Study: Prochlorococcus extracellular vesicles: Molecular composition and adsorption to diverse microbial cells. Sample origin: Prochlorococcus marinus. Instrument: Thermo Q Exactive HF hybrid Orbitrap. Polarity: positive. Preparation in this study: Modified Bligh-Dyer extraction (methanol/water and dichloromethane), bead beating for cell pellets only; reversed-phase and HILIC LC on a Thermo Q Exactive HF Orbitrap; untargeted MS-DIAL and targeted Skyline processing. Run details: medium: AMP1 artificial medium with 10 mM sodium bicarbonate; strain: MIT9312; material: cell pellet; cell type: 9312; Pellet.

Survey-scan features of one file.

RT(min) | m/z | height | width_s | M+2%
8.42 | 201.039 | 1.1e5 | 27 | -
8.42 | 180.999 | 6.3e4 | 10 | -
8.43 | 292.035 | 1.3e5 | 24 | -
8.43 | 240.023 | 9.1e4 | 14 | -
8.43 | 165.051 | 7.5e4 | 53 | -
8.43 | 194.059 | 5.9e4 | 52 | -
8.43 | 183.113 | 5.6e4 | 14 | -
8.45 | 266.075 | 1.8e5 | 14 | -
8.45 | 236.128 | 6.0e4 | 43 | -
8.45 | 135.092 | 5.3e4 | 11 | -
8.48 | 223.977 | 7.0e4 | 37 | -
8.48 | 257.989 | 5.6e4 | 10 | -
8.50 | 319.193 | 8.7e4 | 24 | -
8.50 | 336.326 | 5.4e4 | 18 | -
8.51 | 154.072 | 1.4e5 | 16 | -
8.51 | 262.008 | 1.3e5 | 13 | -
8.51 | 147.076 | 8.0e4 | 29 | -
8.51 | 206.104 | 7.9e4 | 33 | -
8.51 | 197.078 | 6.3e4 | 15 | -
8.51 | 334.043 | 5.8e4 | 8 | -
8.53 | 317.196 | 2.6e5 | 20 | -
8.53 | 235.143 | 2.0e5 | 25 | -
8.53 | 281.040 | 9.6e4 | 12 | -
8.53 | 303.022 | 7.7e4 | 12 | -
8.53 | 217.104 | 7.0e4 | 25 | -
8.53 | 237.140 | 6.0e4 | 23 | -
8.53 | 329.997 | 6.0e4 | 23 | -
8.56 | 223.094 | 8.8e4 | 13 | -
8.56 | 181.059 | 7.9e4 | 10 | -
8.58 | 190.013 | 1.0e5 | 10 | -
8.58 | 215.897 | 8.6e4 | 24 | -
8.58 | 179.962 | 7.4e4 | 20 | -
8.58 | 82.946 | 5.5e4 | 23 | -
8.59 | 174.039 | 3.7e5 | 11 | -
8.59 | 161.033 | 1.8e5 | 31 | -
8.59 | 180.051 | 1.0e5 | 15 | -
8.59 | 177.965 | 9.9e4 | 21 | -
8.59 | 213.110 | 7.1e4 | 9 | -
8.59 | 211.144 | 5.7e4 | 8 | -
8.59 | 226.122 | 5.7e4 | 41 | -
